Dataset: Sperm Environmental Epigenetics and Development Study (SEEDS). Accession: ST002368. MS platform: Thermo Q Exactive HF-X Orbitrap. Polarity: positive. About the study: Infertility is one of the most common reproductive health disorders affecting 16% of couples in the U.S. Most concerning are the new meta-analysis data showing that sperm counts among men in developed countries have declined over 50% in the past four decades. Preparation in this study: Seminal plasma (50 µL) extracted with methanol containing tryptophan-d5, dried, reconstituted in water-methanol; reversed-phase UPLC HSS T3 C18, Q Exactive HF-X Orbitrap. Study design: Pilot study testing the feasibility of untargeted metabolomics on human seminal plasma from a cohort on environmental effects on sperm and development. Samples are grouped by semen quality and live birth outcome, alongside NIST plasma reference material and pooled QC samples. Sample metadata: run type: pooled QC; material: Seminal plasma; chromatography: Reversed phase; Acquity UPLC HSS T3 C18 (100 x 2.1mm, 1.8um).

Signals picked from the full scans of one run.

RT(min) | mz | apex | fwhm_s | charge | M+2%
0.06 | 150.9690 | 1.6e7 | 15 | - | -
0.06 | 87.0805 | 4.7e6 | 28 | - | -
0.06 | 172.9926 | 4.2e6 | 27 | - | -
0.06 | 90.0915 | 3.7e6 | 26 | - | -
0.06 | 164.9846 | 2.8e6 | 26 | - | -
0.06 | 227.9384 | 2.8e6 | 24 | - | -
0.06 | 191.9721 | 2.5e6 | 27 | - | -
0.06 | 84.0445 | 2.4e6 | 29 | - | -
0.06 | 187.0082 | 1.8e6 | 27 | - | -
0.06 | 152.9694 | 1.5e6 | 26 | - | -
0.06 | 139.9768 | 1.1e6 | 26 | - | -
0.19 | 127.0391 | 1.7e6 | 23 | - | -
0.21 | 102.9704 | 2.3e7 | 27 | - | -
0.21 | 136.9533 | 2.0e7 | 20 | 1 | -
0.21 | 118.1227 | 1.8e7 | 17 | - | -
0.21 | 297.0824 | 6.1e6 | 31 | - | -
0.21 | 164.9482 | 3.6e6 | 26 | - | -
0.21 | 83.0216 | 3.6e6 | 24 | - | -
0.21 | 101.0962 | 3.2e6 | 28 | - | -
0.21 | 153.9561 | 2.8e6 | 24 | - | -
0.21 | 81.0700 | 1.8e6 | 30 | - | -
0.21 | 178.9639 | 1.5e6 | 27 | - | -
0.21 | 85.0285 | 1.4e6 | 28 | - | -
0.21 | 99.0418 | 1.3e6 | 24 | - | -
0.21 | 158.9769 | 9.3e5 | 26 | - | -
0.23 | 90.9768 | 1.5e6 | 26 | - | -
0.23 | 89.0598 | 9.6e5 | 29 | - | -
0.29 | 149.9612 | 1.6e7 | 11 | - | -
0.29 | 150.9690 | 1.5e7 | 10 | - | -
0.29 | 132.9584 | 1.3e7 | 5 | - | -
0.29 | 84.9598 | 1.2e7 | 6 | - | -
0.29 | 102.0551 | 1.0e6 | 27 | - | -
0.34 | 136.9534 | 1.5e7 | 9 | - | -
0.41 | 225.0430 | 1.8e6 | 32 | - | -
0.45 | 159.1311 | 3.8e6 | 5 | - | -
0.45 | 146.1692 | 2.8e6 | 5 | - | -
0.45 | 86.0965 | 2.3e6 | 31 | - | -
0.45 | 165.1311 | 2.3e6 | 6 | - | -
0.45 | 335.2652 | 1.8e6 | 5 | - | -
0.45 | 82.0652 | 1.5e6 | 5 | - | -
0.45 | 241.2387 | 1.2e6 | 5 | - | -
0.45 | 232.6575 | 1.1e6 | 5 | - | -
0.47 | 79.5863 | 2.3e7 | 6 | - | -
0.47 | 204.2204 | 1.7e7 | 5 | 1 | -
0.47 | 186.1966 | 1.5e7 | 5 | 1 | -
0.47 | 141.1387 | 1.5e7 | 5 | 1 | -
0.47 | 71.5747 | 1.2e7 | 5 | - | -
0.47 | 70.0652 | 8.0e6 | 6 | - | -
0.47 | 259.2492 | 6.4e6 | 6 | 1 | -
0.47 | 365.2757 | 6.0e6 | 7 | 1 | -
0.47 | 168.1364 | 5.2e6 | 5 | - | -
0.47 | 98.0965 | 3.8e6 | 6 | - | -
0.47 | 130.1284 | 3.7e6 | 5 | - | -
0.47 | 103.1154 | 3.1e6 | 5 | - | -
0.47 | 130.1358 | 3.0e6 | 4 | - | -
0.47 | 138.9903 | 3.0e6 | 7 | - | -
0.47 | 239.6653 | 3.0e6 | 4 | - | -
0.47 | 172.1809 | 2.7e6 | 5 | - | -
0.47 | 167.1285 | 2.6e6 | 7 | - | -
0.47 | 158.1653 | 2.4e6 | 4 | - | -
0.47 | 110.0965 | 2.2e6 | 5 | - | -
0.47 | 190.1312 | 1.8e6 | 5 | - | -
0.47 | 347.2652 | 1.3e6 | 9 | - | -
0.47 | 101.1074 | 1.2e6 | 7 | - | -
0.47 | 155.1544 | 9.6e5 | 4 | - | -
0.49 | 313.1387 | 2.1e7 | 3 | - | -
0.49 | 287.1753 | 1.5e7 | 4 | - | -
0.49 | 134.0704 | 1.4e7 | 6 | - | -
0.49 | 315.1375 | 1.2e7 | 4 | - | -
0.49 | 265.1364 | 9.9e6 | 3 | - | -
0.49 | 159.6287 | 3.1e6 | 5 | - | -
0.49 | 138.1258 | 2.3e6 | 5 | - | -
0.49 | 158.1233 | 1.9e6 | 5 | - | -
0.49 | 93.5962 | 9.8e5 | 5 | - | -
0.50 | 126.9369 | 2.4e7 | 5 | - | -
0.50 | 106.9632 | 2.0e7 | 5 | - | -
0.50 | 114.9877 | 1.7e7 | 4 | - | -
0.50 | 133.9991 | 1.5e7 | 5 | 1 | -
0.50 | 128.9338 | 1.5e7 | 5 | 1 | 65
0.50 | 242.9141 | 1.4e7 | 5 | - | -
0.50 | 161.0122 | 1.3e7 | 5 | - | -
0.50 | 230.9662 | 1.2e7 | 4 | - | -
0.50 | 156.5927 | 1.1e7 | 4 | - | -
0.50 | 165.0245 | 1.1e7 | 5 | - | -
0.50 | 88.9526 | 1.0e7 | 5 | - | -
0.50 | 145.0347 | 9.7e6 | 4 | - | -
0.50 | 171.1003 | 9.2e6 | 5 | - | -
0.50 | 124.9738 | 8.5e6 | 5 | - | -
0.50 | 244.9128 | 8.1e6 | 4 | - | -
0.50 | 143.0913 | 8.0e6 | 5 | - | -
0.50 | 172.9788 | 7.5e6 | 5 | - | -
0.50 | 147.0503 | 5.7e6 | 5 | - | -
0.50 | 174.9757 | 5.0e6 | 5 | - | -
0.50 | 328.8978 | 4.7e6 | 4 | - | -
0.50 | 172.9424 | 4.3e6 | 5 | - | -
0.50 | 107.9730 | 4.3e6 | 5 | - | -
0.50 | 346.9082 | 3.8e6 | 4 | - | -
0.50 | 143.9506 | 3.8e6 | 5 | - | -
0.50 | 256.9297 | 3.7e6 | 4 | - | -
0.50 | 274.9407 | 3.6e6 | 6 | - | -
0.50 | 163.0451 | 3.5e6 | 4 | - | -
0.50 | 154.9318 | 3.3e6 | 5 | - | -
0.50 | 176.9744 | 3.3e6 | 5 | - | -
0.50 | 284.9254 | 3.2e6 | 4 | - | -
0.50 | 112.9576 | 3.1e6 | 5 | - | -
0.50 | 330.9308 | 3.0e6 | 4 | - | -
0.50 | 134.0015 | 2.8e6 | 4 | - | -
0.50 | 186.9580 | 2.7e6 | 5 | - | -
0.50 | 458.8559 | 2.6e6 | 4 | - | -
0.50 | 109.5969 | 2.5e6 | 5 | - | -
0.50 | 152.9687 | 2.4e6 | 4 | - | -
0.50 | 103.9780 | 2.4e6 | 4 | - | -
0.50 | 172.1319 | 2.0e6 | 6 | - | -
0.50 | 162.5871 | 2.0e6 | 4 | - | -
0.50 | 188.9550 | 1.6e6 | 5 | - | -
0.50 | 145.6075 | 1.5e6 | 6 | - | -
0.50 | 268.9479 | 1.5e6 | 4 | - | -
0.50 | 96.9626 | 1.4e6 | 4 | - | -
0.50 | 152.1233 | 1.1e6 | 6 | - | -
0.52 | 89.1074 | 2.8e7 | 5 | - | -
0.52 | 234.9611 | 2.8e7 | 4 | - | -
0.52 | 214.9175 | 2.6e7 | 5 | - | -
0.52 | 146.9444 | 2.5e7 | 5 | 1 | 73
0.52 | 200.9731 | 2.3e7 | 4 | - | -
0.52 | 232.9993 | 2.3e7 | 5 | 1 | 23
0.52 | 160.9600 | 2.3e7 | 5 | 1 | 72
0.52 | 240.9171 | 2.2e7 | 5 | - | -
0.52 | 256.8946 | 2.1e7 | 5 | - | -
0.52 | 162.9914 | 1.8e7 | 5 | - | -
0.52 | 258.9277 | 1.7e7 | 5 | - | -
0.52 | 138.9915 | 1.5e7 | 4 | - | -
0.52 | 198.9400 | 1.3e7 | 4 | - | -
0.52 | 234.1448 | 1.3e7 | 3 | - | -
0.52 | 166.9864 | 1.2e7 | 5 | - | -
0.52 | 101.5630 | 1.1e7 | 3 | - | -
0.52 | 117.5761 | 1.1e7 | 3 | - | -
0.52 | 258.8915 | 1.1e7 | 5 | - | -
0.52 | 89.9625 | 1.1e7 | 5 | - | -
0.52 | 238.8841 | 1.0e7 | 5 | - | -
0.52 | 260.9247 | 9.6e6 | 5 | - | -
0.52 | 244.1291 | 9.3e6 | 3 | - | -
0.52 | 202.1914 | 8.5e6 | 4 | - | -
0.52 | 260.8904 | 8.3e6 | 4 | - | -
0.52 | 262.9233 | 7.1e6 | 4 | - | -
0.52 | 134.0355 | 7.0e6 | 5 | - | -
0.52 | 240.8810 | 5.9e6 | 4 | - | -
0.52 | 91.0241 | 5.8e6 | 5 | - | -
0.52 | 254.9327 | 5.6e6 | 4 | - | -
0.52 | 202.1186 | 5.0e6 | 3 | - | -
0.52 | 248.9767 | 5.0e6 | 4 | - | -
0.52 | 131.5833 | 4.7e6 | 3 | - | -
0.52 | 250.9387 | 4.4e6 | 4 | - | -
0.52 | 98.9419 | 4.4e6 | 5 | - | -
0.52 | 274.9054 | 3.9e6 | 3 | - | -
0.52 | 77.0084 | 3.9e6 | 5 | - | -
0.52 | 102.5709 | 3.8e6 | 3 | - | -
0.52 | 246.9437 | 3.7e6 | 4 | - | -
0.52 | 284.1716 | 3.4e6 | 5 | - | -
0.52 | 161.1285 | 3.0e6 | 4 | - | -
0.52 | 291.1663 | 2.9e6 | 5 | - | -
0.52 | 226.1172 | 2.8e6 | 5 | - | -
0.52 | 185.0920 | 2.8e6 | 3 | - | -
0.52 | 286.9584 | 2.7e6 | 4 | - | -
0.52 | 187.1078 | 2.5e6 | 3 | - | -
0.52 | 251.1601 | 2.5e6 | 5 | - | -
0.52 | 227.1025 | 2.4e6 | 3 | - | -
0.52 | 116.9525 | 2.1e6 | 4 | - | -
0.52 | 179.0228 | 2.0e6 | 4 | - | -
0.52 | 308.2179 | 1.6e6 | 5 | - | -
0.52 | 218.1863 | 1.5e6 | 6 | - | -
0.52 | 332.2653 | 1.0e6 | 6 | - | -
0.53 | 131.0897 | 1.1e7 | 3 | - | -
0.53 | 129.1024 | 9.9e6 | 4 | - | -
0.53 | 288.9205 | 7.0e6 | 4 | - | -
0.53 | 147.1162 | 3.6e6 | 3 | - | -
0.53 | 149.1172 | 1.9e6 | 4 | - | -
0.55 | 272.9441 | 1.6e7 | 4 | - | -
0.55 | 168.1472 | 2.4e6 | 4 | - | -
0.57 | 122.9246 | 2.4e7 | 4 | - | -
0.57 | 207.0507 | 2.4e7 | 4 | - | -
0.57 | 259.0640 | 1.6e7 | 4 | - | -
0.57 | 192.0801 | 6.5e6 | 4 | - | -
0.57 | 177.0611 | 3.4e6 | 4 | - | -
0.57 | 305.1195 | 3.3e6 | 4 | - | -
0.57 | 283.1376 | 2.7e6 | 4 | - | -
0.57 | 176.9372 | 2.6e6 | 8 | - | -
0.57 | 159.9674 | 2.6e6 | 5 | - | -
0.57 | 155.0792 | 2.6e6 | 4 | - | -
0.57 | 241.1788 | 2.1e6 | 4 | - | -
0.57 | 83.0216 | 1.8e6 | 7 | - | -
0.57 | 147.1168 | 1.4e6 | 4 | - | -
0.58 | 185.0688 | 1.0e7 | 4 | - | -
0.58 | 265.0906 | 1.3e6 | 4 | - | -
0.60 | 284.1352 | 6.3e6 | 5 | - | -
0.62 | 169.0586 | 1.2e7 | 4 | - | -
0.62 | 88.0757 | 2.6e6 | 5 | - | -
0.62 | 107.0533 | 2.6e6 | 3 | - | -
0.64 | 88.0393 | 6.3e6 | 5 | - | -
0.64 | 234.1084 | 5.8e6 | 3 | - | -
0.64 | 86.0964 | 4.7e6 | 3 | - | -
0.64 | 87.0553 | 1.5e6 | 5 | - | -
0.65 | 191.0663 | 6.8e6 | 3 | - | -
0.65 | 76.0393 | 6.0e6 | 17 | - | -
0.67 | 109.0285 | 2.5e7 | 3 | - | -
0.67 | 205.0683 | 2.2e7 | 3 | - | -
0.67 | 260.0528 | 1.9e7 | 4 | - | -
0.67 | 128.0424 | 1.5e7 | 3 | - | -
0.67 | 129.0547 | 1.4e7 | 3 | - | -
0.67 | 163.0601 | 1.4e7 | 4 | - | -
0.67 | 115.0389 | 1.3e7 | 3 | - | -
0.67 | 365.1052 | 1.0e7 | 3 | - | -
0.67 | 335.0734 | 9.5e6 | 3 | - | -
0.67 | 146.0813 | 9.2e6 | 30 | - | -
0.67 | 81.0335 | 8.9e6 | 6 | - | -
0.67 | 124.0394 | 8.5e6 | 3 | - | -
0.67 | 147.0653 | 7.2e6 | 5 | - | -
0.67 | 247.0576 | 7.2e6 | 3 | - | -
0.67 | 111.0441 | 6.8e6 | 3 | - | -
0.67 | 155.0104 | 6.5e6 | 3 | - | -
0.67 | 146.0530 | 6.4e6 | 4 | - | -
0.67 | 173.0210 | 5.8e6 | 3 | - | -
0.67 | 101.0234 | 4.7e6 | 4 | - | -
0.67 | 170.0448 | 4.6e6 | 4 | - | -
0.67 | 159.0653 | 4.0e6 | 4 | - | -
0.67 | 112.9999 | 4.0e6 | 3 | - | -
0.67 | 180.0867 | 3.7e6 | 6 | - | -
0.67 | 252.1076 | 3.3e6 | 3 | - | -
0.67 | 73.0284 | 3.1e6 | 4 | - | -
0.67 | 83.0492 | 2.8e6 | 3 | - | -
0.67 | 257.0743 | 2.6e6 | 3 | - | -
0.67 | 226.0803 | 2.4e6 | 5 | - | -
0.67 | 198.0973 | 2.2e6 | 6 | - | -
0.67 | 317.0626 | 2.1e6 | 8 | - | -
0.67 | 143.0337 | 1.9e6 | 4 | - | -
0.69 | 319.1246 | 2.7e7 | 4 | - | -
0.69 | 87.0441 | 1.4e7 | 4 | - | -
0.69 | 519.2159 | 1.0e7 | 4 | - | -
0.69 | 187.0713 | 9.9e6 | 7 | - | -
0.69 | 117.0547 | 5.8e6 | 6 | - | -
0.69 | 119.0340 | 5.3e6 | 5 | - | -
0.69 | 142.0499 | 2.1e6 | 11 | - | -
0.69 | 133.0496 | 1.9e6 | 7 | - | -
0.69 | 658.2554 | 1.8e6 | 8 | - | -
0.69 | 83.0604 | 1.8e6 | 13 | - | -
0.69 | 309.1289 | 1.7e6 | 5 | - | -
0.70 | 277.1398 | 2.7e7 | 4 | - | -
0.70 | 94.0652 | 9.0e6 | 5 | - | -
0.70 | 87.0794 | 6.2e6 | 3 | - | -
0.70 | 356.5160 | 3.7e6 | 4 | - | -
0.70 | 75.0441 | 3.6e6 | 6 | - | -
0.70 | 89.0597 | 1.1e6 | 30 | - | -
0.70 | 215.2230 | 1.1e6 | 6 | - | -
0.72 | 390.1617 | 2.1e7 | 3 | - | -
0.72 | 141.0659 | 1.9e7 | 6 | - | -
0.72 | 302.0981 | 1.5e7 | 3 | - | -
0.72 | 235.1189 | 1.3e7 | 5 | - | -
0.72 | 110.0713 | 1.2e7 | 6 | - | -
0.72 | 162.0761 | 9.4e6 | 4 | - | -
0.72 | 310.1130 | 8.7e6 | 5 | - | -
0.72 | 512.1976 | 8.7e6 | 5 | - | -
0.72 | 157.0608 | 8.6e6 | 3 | - | -
0.72 | 123.0553 | 8.4e6 | 3 | - | -
0.72 | 207.5845 | 8.3e6 | 6 | - | -
0.72 | 264.1188 | 7.5e6 | 4 | - | -
0.72 | 405.1978 | 7.0e6 | 5 | - | -
0.72 | 132.1016 | 4.4e6 | 5 | - | -
0.72 | 173.0421 | 4.2e6 | 6 | - | -
0.72 | 227.0657 | 3.9e6 | 4 | - | -
0.72 | 353.1667 | 2.9e6 | 5 | - | -
0.72 | 93.0547 | 2.6e6 | 4 | - | -
0.72 | 332.0950 | 2.6e6 | 5 | - | -
0.72 | 284.0433 | 1.3e6 | 7 | - | -
0.74 | 366.1393 | 2.2e7 | 4 | - | -
0.74 | 178.0710 | 2.1e7 | 4 | - | -
0.74 | 263.0872 | 2.0e7 | 5 | - | -
0.74 | 98.0601 | 1.7e7 | 4 | - | -
0.74 | 333.1402 | 1.7e7 | 2 | - | -
0.74 | 414.1617 | 9.0e6 | 7 | - | -
0.74 | 341.1553 | 8.7e6 | 4 | - | -
0.74 | 282.1181 | 7.6e6 | 4 | - | -
0.74 | 108.0444 | 6.7e6 | 4 | - | -
0.74 | 127.0584 | 5.9e6 | 4 | - | -
0.74 | 114.0550 | 5.3e6 | 4 | - | -
0.74 | 245.0770 | 4.5e6 | 4 | - | -
0.74 | 156.0656 | 3.7e6 | 5 | - | -
0.74 | 217.0819 | 2.8e6 | 6 | - | -
0.74 | 80.0495 | 2.1e6 | 6 | - | -
0.74 | 100.0393 | 2.0e6 | 15 | - | -
0.74 | 218.1499 | 1.9e6 | 4 | - | -
0.74 | 82.0651 | 1.3e6 | 6 | - | -
0.75 | 171.0765 | 2.4e7 | 2 | - | -
0.75 | 230.7891 | 2.3e7 | 2 | - | -
0.75 | 385.1646 | 2.1e7 | 2 | - | -
0.75 | 176.0918 | 1.7e7 | 7 | 1 | -
0.75 | 287.2440 | 1.3e7 | 2 | - | -
0.75 | 100.0757 | 7.6e6 | 5 | - | -
0.75 | 241.0706 | 7.2e6 | 5 | - | -
0.75 | 140.0707 | 4.8e6 | 5 | - | -
0.75 | 224.1129 | 4.6e6 | 2 | - | -
0.75 | 234.1084 | 4.5e6 | 5 | - | -
0.75 | 322.0219 | 3.0e6 | 4 | - | -
0.75 | 237.1597 | 2.6e6 | 5 | - | -
0.76 | 74.0965 | 2.2e7 | 2 | - | -
0.76 | 118.0863 | 1.7e7 | 4 | - | -
0.76 | 238.0379 | 1.4e7 | 3 | - | -
0.76 | 337.1433 | 1.3e7 | 4 | - | -
0.76 | 296.6510 | 1.3e7 | 3 | - | -
0.76 | 203.1026 | 1.2e7 | 6 | - | -
0.76 | 384.1499 | 1.1e7 | 5 | 1 | -
0.76 | 335.0947 | 9.5e6 | 3 | - | -
0.76 | 279.1067 | 8.7e6 | 2 | - | -
0.76 | 246.0906 | 7.7e6 | 3 | - | -
0.76 | 530.2084 | 6.9e6 | 4 | - | -
0.76 | 295.1022 | 5.3e6 | 2 | - | -
0.76 | 552.1902 | 4.8e6 | 4 | - | -
0.76 | 213.0869 | 4.0e6 | 3 | - | -
0.76 | 272.1716 | 3.2e6 | 4 | - | -
0.76 | 213.0982 | 3.1e6 | 5 | - | -
0.76 | 293.0979 | 2.1e6 | 2 | - | -
0.76 | 406.1320 | 2.0e6 | 5 | - | -
0.76 | 173.0922 | 1.8e6 | 3 | - | -
0.76 | 142.0864 | 1.0e6 | 8 | - | -
0.77 | 534.2523 | 2.9e7 | 3 | 1 | -
0.77 | 188.1282 | 2.3e7 | 3 | - | -
0.77 | 248.1129 | 2.0e7 | 3 | - | -
0.77 | 161.1366 | 1.9e7 | 3 | - | -
0.77 | 130.0864 | 1.7e7 | 6 | - | -
0.77 | 146.1177 | 1.7e7 | 3 | - | -
0.77 | 628.2691 | 1.0e7 | 5 | - | -
0.77 | 293.1167 | 8.7e6 | 3 | - | -
0.77 | 297.4907 | 7.0e6 | 3 | - | -
0.77 | 413.6755 | 5.9e6 | 3 | - | -
0.77 | 424.8569 | 5.8e6 | 3 | 3 | -
0.77 | 391.1459 | 5.7e6 | 3 | - | -
0.77 | 664.2905 | 5.5e6 | 4 | - | -
0.77 | 577.2581 | 5.5e6 | 3 | - | -
0.77 | 259.7998 | 5.4e6 | 6 | - | -
0.77 | 439.2099 | 5.2e6 | 3 | - | -
0.77 | 389.1961 | 4.3e6 | 3 | - | -
0.77 | 110.0601 | 4.3e6 | 6 | - | -
0.77 | 318.8944 | 3.7e6 | 3 | - | -
0.77 | 129.1023 | 2.3e6 | 7 | - | -
0.77 | 471.8958 | 2.1e6 | 3 | - | -
0.77 | 123.0918 | 1.6e6 | 4 | - | -
0.77 | 206.1022 | 1.4e6 | 6 | - | -
0.77 | 205.1183 | 1.2e6 | 3 | - | -
0.79 | 134.1177 | 1.1e7 | 7 | - | -
0.79 | 364.1349 | 3.5e6 | 3 | - | -
0.79 | 139.5311 | 2.2e6 | 3 | - | -
0.79 | 314.0845 | 2.1e6 | 5 | - | -
0.81 | 274.0920 | 2.0e7 | 8 | 1 | -
0.81 | 292.1025 | 9.6e6 | 10 | 1 | -
0.81 | 169.0608 | 8.1e6 | 13 | - | -
0.81 | 657.2356 | 5.4e6 | 5 | - | -
0.81 | 160.0606 | 5.0e6 | 7 | - | -
0.81 | 90.0914 | 4.3e6 | 17 | - | -
0.81 | 232.0816 | 3.0e6 | 3 | - | -
0.81 | 93.6020 | 2.4e6 | 9 | - | -
0.81 | 85.0886 | 2.1e6 | 10 | - | -
0.81 | 111.0554 | 1.9e6 | 65 | - | -
0.81 | 121.0285 | 1.4e6 | 8 | - | -
0.81 | 454.1556 | 1.3e6 | 11 | - | -
0.82 | 129.0184 | 2.6e7 | 6 | 1 | -
0.82 | 193.0344 | 2.5e7 | 3 | 1 | -
0.82 | 115.0391 | 2.0e7 | 4 | - | -
0.82 | 157.0110 | 1.4e7 | 4 | - | -
0.82 | 212.0078 | 1.2e7 | 3 | 2 | -
0.82 | 128.0707 | 1.1e7 | 32 | - | -
0.82 | 84.0808 | 9.7e6 | 12 | - | -
0.82 | 91.0390 | 8.6e6 | 21 | - | -
0.82 | 147.0289 | 7.5e6 | 3 | - | -
0.82 | 102.1152 | 7.3e6 | 9 | - | -
0.82 | 210.0609 | 7.1e6 | 3 | - | -
0.82 | 438.9808 | 6.7e6 | 3 | - | -
0.82 | 143.0340 | 5.6e6 | 6 | - | -
0.82 | 207.0500 | 4.3e6 | 3 | - | -
0.82 | 437.9729 | 3.6e6 | 3 | - | -
0.82 | 161.0445 | 3.6e6 | 14 | - | -
0.82 | 292.9589 | 3.5e6 | 6 | - | -
0.82 | 139.0027 | 3.3e6 | 3 | - | -
0.82 | 230.9902 | 3.1e6 | 3 | - | -
0.82 | 423.0083 | 3.0e6 | 3 | - | -
0.82 | 294.0418 | 2.6e6 | 3 | - | -
0.82 | 349.1105 | 2.4e6 | 12 | - | -
0.82 | 219.9940 | 2.3e6 | 3 | - | -
0.82 | 183.0051 | 1.9e6 | 3 | - | -
0.82 | 111.0918 | 1.8e6 | 9 | - | -
0.82 | 89.0234 | 1.6e6 | 5 | - | -
0.82 | 291.0111 | 1.5e6 | 4 | - | -
0.82 | 291.9511 | 1.5e6 | 3 | - | -
0.84 | 370.1721 | 1.8e7 | 7 | - | -
0.84 | 151.5605 | 1.2e7 | 4 | - | -
0.84 | 103.0390 | 9.0e6 | 15 | - | -
0.84 | 350.6301 | 8.8e6 | 4 | 2 | -
0.84 | 192.0326 | 5.4e6 | 3 | - | -
0.84 | 198.0286 | 3.9e6 | 4 | - | -
0.84 | 265.0004 | 3.3e6 | 5 | - | -
0.84 | 214.0710 | 3.2e6 | 4 | - | -
0.84 | 334.1243 | 2.8e6 | 4 | - | -
0.84 | 324.0590 | 2.8e6 | 8 | - | -
